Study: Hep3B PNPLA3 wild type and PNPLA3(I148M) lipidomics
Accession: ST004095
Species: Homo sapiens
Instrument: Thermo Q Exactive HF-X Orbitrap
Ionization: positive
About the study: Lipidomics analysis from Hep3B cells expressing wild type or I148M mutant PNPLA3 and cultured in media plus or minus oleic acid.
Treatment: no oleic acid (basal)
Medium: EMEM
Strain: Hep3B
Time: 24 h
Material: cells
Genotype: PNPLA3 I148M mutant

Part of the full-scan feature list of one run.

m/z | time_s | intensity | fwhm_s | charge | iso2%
707.6062 | 1206 | 1.1e6 | 6 | - | -
369.3510 | 1207 | 2.7e6 | 5 | - | -
966.8453 | 1207 | 2.0e6 | 5 | - | -
890.9635 | 1207 | 1.4e6 | 7 | - | -
906.7088 | 1207 | 1.3e6 | 8 | 1 | -
989.8328 | 1207 | 1.1e6 | 7 | - | -
231.4472 | 1207 | 8.8e5 | 5 | - | -
218.2112 | 1207 | 7.4e5 | 6 | - | -
919.7150 | 1208 | 5.3e6 | 5 | 1 | 28
1831.5686 | 1208 | 4.7e6 | 5 | 1 | 101
954.8154 | 1208 | 4.5e6 | 7 | 1 | -
907.7745 | 1208 | 2.5e6 | 5 | 1 | -
1857.5841 | 1208 | 2.1e6 | 5 | 1 | 96
940.8281 | 1208 | 2.0e6 | 5 | - | -
1779.5388 | 1209 | 6.4e6 | 3 | 1 | -
625.5187 | 1209 | 4.5e6 | 6 | - | -
651.5340 | 1209 | 2.2e6 | 7 | 1 | -
599.5034 | 1210 | 3.0e6 | 5 | 1 | -
915.8104 | 1210 | 2.6e6 | 3 | - | -
930.8103 | 1211 | 4.5e6 | 5 | - | -
1703.5056 | 1212 | 5.2e6 | 4 | 1 | -
1711.4794 | 1212 | 3.9e6 | 13 | - | -
882.3969 | 1212 | 3.9e6 | 13 | - | -
867.2718 | 1212 | 3.8e6 | 13 | - | -
904.7944 | 1213 | 5.8e6 | 12 | 1 | -
218.6979 | 1213 | 2.4e6 | 4 | - | -
212.1883 | 1213 | 3.9e6 | 9 | - | -
857.0603 | 1213 | 3.6e6 | 7 | - | -
831.7409 | 1213 | 3.3e6 | 5 | - | -
302.7932 | 1213 | 2.3e6 | 13 | - | -
841.5852 | 1214 | 6.0e6 | 8 | - | -
856.0458 | 1214 | 5.5e6 | 7 | - | -
1684.4612 | 1214 | 3.9e6 | 11 | - | -
842.5783 | 1214 | 3.6e6 | 6 | - | -
212.1940 | 1214 | 2.8e6 | 12 | - | -
890.8120 | 1214 | 2.2e6 | 6 | - | -
212.4394 | 1214 | 2.2e6 | 10 | - | -
205.6846 | 1215 | 3.2e6 | 5 | - | -
849.2185 | 1215 | 3.2e6 | 5 | - | -
208.9007 | 1215 | 2.2e6 | 5 | - | -
1658.4417 | 1216 | 3.4e6 | 7 | - | -
214.3299 | 1217 | 6.6e6 | 10 | - | -
815.8965 | 1217 | 5.1e6 | 6 | 1 | -
1632.4336 | 1217 | 4.2e6 | 5 | 1 | -
910.7855 | 1217 | 3.3e6 | 5 | - | -
843.6848 | 1217 | 2.7e6 | 9 | - | -
521.4552 | 1217 | 2.4e6 | 6 | - | -
205.9404 | 1217 | 1.6e6 | 5 | - | -
801.6939 | 1218 | 6.8e6 | 5 | 1 | -
1729.5224 | 1219 | 2.7e6 | 5 | - | -
1686.4674 | 1219 | 2.5e6 | 6 | - | -
218.6923 | 1219 | 1.7e6 | 9 | - | -
874.8857 | 1220 | 6.5e6 | 8 | - | -
1781.5573 | 1220 | 2.9e6 | 5 | 1 | -
857.7587 | 1220 | 2.7e6 | 5 | - | -
1808.5720 | 1220 | 2.0e6 | 4 | - | -
218.9434 | 1220 | 1.6e6 | 7 | - | -
218.9485 | 1220 | 1.4e6 | 7 | - | -
1756.5412 | 1221 | 4.5e6 | 7 | - | -
895.7146 | 1221 | 3.7e6 | 9 | 1 | -
869.6986 | 1221 | 3.5e6 | 16 | - | -
1710.4781 | 1221 | 3.0e6 | 6 | - | -
1736.4913 | 1221 | 1.8e6 | 7 | 1 | -
218.6980 | 1221 | 1.7e6 | 7 | - | -
855.7330 | 1222 | 2.8e6 | 17 | - | -
658.5952 | 1222 | 1.6e6 | 22 | - | -
540.4465 | 1222 | 1.2e6 | 19 | - | -
1667.5059 | 1223 | 5.0e6 | 7 | 1 | 75
834.7541 | 1223 | 3.2e6 | 10 | 1 | -
1641.4901 | 1223 | 2.1e6 | 6 | 1 | -
759.6719 | 1223 | 1.2e6 | 6 | - | -
930.8120 | 1223 | 4.6e6 | 9 | 1 | -
909.7825 | 1223 | 1.6e6 | 4 | - | -
942.8381 | 1223 | 1.2e6 | 5 | - | -
644.4946 | 1223 | 1.1e6 | 17 | - | -
1783.5674 | 1224 | 5.6e6 | 8 | 1 | 72
627.5339 | 1224 | 4.5e6 | 6 | 1 | -
883.7736 | 1224 | 3.0e6 | 5 | 1 | -
957.8316 | 1224 | 2.5e6 | 5 | - | -
933.7788 | 1224 | 1.0e6 | 9 | - | -
904.8089 | 1225 | 4.5e6 | 10 | - | -
921.7297 | 1225 | 3.4e6 | 5 | 1 | -
746.6592 | 1225 | 2.5e6 | 24 | - | -
1809.5857 | 1225 | 2.3e6 | 8 | 1 | -
700.6058 | 1225 | 1.9e6 | 18 | - | -
815.7070 | 1225 | 1.8e6 | 4 | - | -
870.7021 | 1225 | 1.8e6 | 6 | - | -
703.6557 | 1225 | 1.5e6 | 5 | - | -
225.1962 | 1225 | 1.0e6 | 6 | - | -
991.8519 | 1226 | 2.3e6 | 12 | - | -
666.6587 | 1226 | 2.0e6 | 22 | - | -
1725.4953 | 1226 | 2.0e6 | 9 | - | -
1750.5088 | 1226 | 1.6e6 | 9 | 1 | -
313.2731 | 1226 | 1.3e6 | 5 | - | -
1772.5711 | 1227 | 7.5e6 | 12 | 1 | -
944.8269 | 1227 | 4.3e6 | 6 | - | -
1054.8791 | 1227 | 3.7e6 | 5 | 1 | -
909.7287 | 1227 | 2.6e6 | 8 | - | -
617.5495 | 1227 | 2.6e6 | 6 | - | -
246.1010 | 1227 | 9.9e5 | 5 | - | -
1693.5216 | 1228 | 7.9e6 | 10 | 1 | 70
725.6881 | 1228 | 1.7e6 | 17 | - | -
964.9093 | 1228 | 1.4e6 | 13 | - | -
664.4561 | 1228 | 1.3e6 | 13 | - | -
1028.8626 | 1229 | 7.1e6 | 6 | 1 | 34
918.8099 | 1229 | 7.0e6 | 6 | 1 | -
883.7145 | 1229 | 4.5e6 | 6 | 1 | 30
863.6903 | 1229 | 4.3e6 | 5 | - | -
214.3329 | 1229 | 3.1e6 | 15 | - | -
1712.4942 | 1229 | 2.9e6 | 5 | 1 | 101
870.2396 | 1229 | 2.8e6 | 5 | - | -
855.4264 | 1229 | 2.5e6 | 6 | - | -
215.6982 | 1229 | 1.8e6 | 5 | - | -
215.9432 | 1229 | 1.6e6 | 5 | - | -
1739.5081 | 1229 | 1.5e6 | 10 | - | -
1771.5669 | 1230 | 6.5e6 | 11 | - | -
591.5337 | 1230 | 6.0e6 | 7 | 1 | -
1686.4747 | 1230 | 4.0e6 | 5 | 1 | 84
1795.5706 | 1230 | 2.0e6 | 5 | 1 | -
215.6922 | 1230 | 1.7e6 | 5 | - | -
843.8872 | 1230 | 1.2e6 | 5 | - | -
1774.5779 | 1231 | 2.4e6 | 11 | - | -
1769.5509 | 1231 | 2.4e6 | 4 | 1 | -
829.7402 | 1231 | 1.3e6 | 5 | - | -
955.7776 | 1231 | 1.2e6 | 5 | - | -
857.6986 | 1232 | 4.3e6 | 5 | 1 | -
1661.4654 | 1232 | 3.4e6 | 4 | - | -
893.8008 | 1232 | 3.4e6 | 7 | - | -
990.8490 | 1232 | 2.5e6 | 14 | - | -
663.4530 | 1232 | 2.5e6 | 14 | - | -
718.6457 | 1232 | 2.4e6 | 23 | - | -
919.7702 | 1232 | 1.2e6 | 8 | - | -
552.5061 | 1232 | 7.1e6 | 6 | 1 | -
665.5975 | 1232 | 4.5e6 | 94 | - | -
668.6162 | 1232 | 2.1e6 | 22 | - | -
732.5485 | 1232 | 1.1e6 | 16 | - | -
584.4729 | 1232 | 1.0e6 | 7 | - | -
703.6546 | 1232 | 8.6e5 | 6 | - | -
815.7081 | 1233 | 6.9e6 | 5 | 1 | -
565.5149 | 1233 | 4.9e6 | 10 | 1 | -
1797.5828 | 1233 | 4.3e6 | 11 | 1 | 85
729.6562 | 1233 | 2.2e6 | 11 | - | -
961.8192 | 1233 | 2.0e6 | 4 | - | -
615.5341 | 1233 | 1.5e6 | 4 | - | -
1777.5249 | 1233 | 1.1e6 | 3 | - | -
999.7777 | 1234 | 3.0e6 | 5 | 1 | -
985.8818 | 1234 | 2.6e6 | 23 | - | -
929.7572 | 1234 | 2.5e6 | 3 | 1 | -
963.9059 | 1234 | 2.3e6 | 14 | - | -
556.4416 | 1234 | 1.3e6 | 4 | - | -
880.7439 | 1234 | 1.3e6 | 5 | - | -
384.3259 | 1234 | 1.1e6 | 17 | - | -
419.3148 | 1234 | 9.6e5 | 4 | - | -
679.5659 | 1235 | 5.4e6 | 5 | 1 | -
1913.6500 | 1235 | 4.0e6 | 4 | 1 | -
657.5923 | 1235 | 3.2e6 | 24 | - | -
1823.5982 | 1235 | 2.9e6 | 10 | 1 | 102
1809.5846 | 1235 | 2.2e6 | 5 | 1 | -
724.6042 | 1235 | 1.8e6 | 18 | - | -
1849.6145 | 1235 | 1.8e6 | 4 | 1 | 87
760.5824 | 1235 | 9.1e5 | 5 | - | -
973.7625 | 1236 | 7.8e6 | 5 | 1 | 34
1008.8565 | 1236 | 7.0e6 | 5 | 1 | 25
935.8061 | 1236 | 5.4e6 | 5 | 1 | -
944.2981 | 1236 | 3.2e6 | 4 | - | -
994.8759 | 1236 | 3.0e6 | 5 | 1 | -
961.4831 | 1236 | 2.6e6 | 4 | - | -
684.6115 | 1236 | 2.3e6 | 23 | - | -
962.5027 | 1236 | 1.9e6 | 4 | - | -
945.2867 | 1236 | 1.9e6 | 4 | - | -
238.2035 | 1236 | 1.9e6 | 5 | - | -
658.5102 | 1236 | 1.4e6 | 6 | - | -
238.2106 | 1236 | 1.4e6 | 5 | - | -
238.4544 | 1236 | 1.3e6 | 4 | - | -
701.5826 | 1236 | 1.2e6 | 4 | - | -
653.5500 | 1237 | 7.7e6 | 5 | 1 | -
1861.6158 | 1237 | 5.6e6 | 5 | 1 | 95
666.6013 | 1237 | 2.2e6 | 21 | - | -
947.7450 | 1238 | 3.9e6 | 3 | 1 | -
1835.5982 | 1238 | 2.5e6 | 7 | 1 | -
282.2788 | 1238 | 1.0e6 | 14 | - | -
1837.6138 | 1239 | 8.0e6 | 5 | 1 | 57
924.7505 | 1239 | 4.2e6 | 5 | - | -
967.8476 | 1239 | 3.7e6 | 3 | - | -
958.8407 | 1240 | 6.0e6 | 5 | - | -
944.8620 | 1240 | 2.8e6 | 4 | - | -
1800.5987 | 1240 | 2.4e6 | 3 | - | -
894.9377 | 1240 | 4.3e6 | 4 | - | -
1573.3855 | 1240 | 3.5e6 | 4 | - | -
895.9280 | 1240 | 2.8e6 | 4 | - | -
225.6997 | 1240 | 2.8e6 | 4 | - | -
225.7061 | 1240 | 2.4e6 | 4 | - | -
911.8161 | 1240 | 2.3e6 | 4 | - | -
932.8262 | 1241 | 5.7e6 | 7 | 1 | -
859.7735 | 1241 | 3.6e6 | 7 | - | -
631.5653 | 1241 | 3.3e6 | 5 | - | -
214.3292 | 1242 | 7.3e6 | 10 | - | -
1759.5717 | 1242 | 6.9e6 | 5 | 1 | -
870.2501 | 1242 | 6.5e6 | 6 | - | -
885.4563 | 1242 | 6.4e6 | 5 | - | -
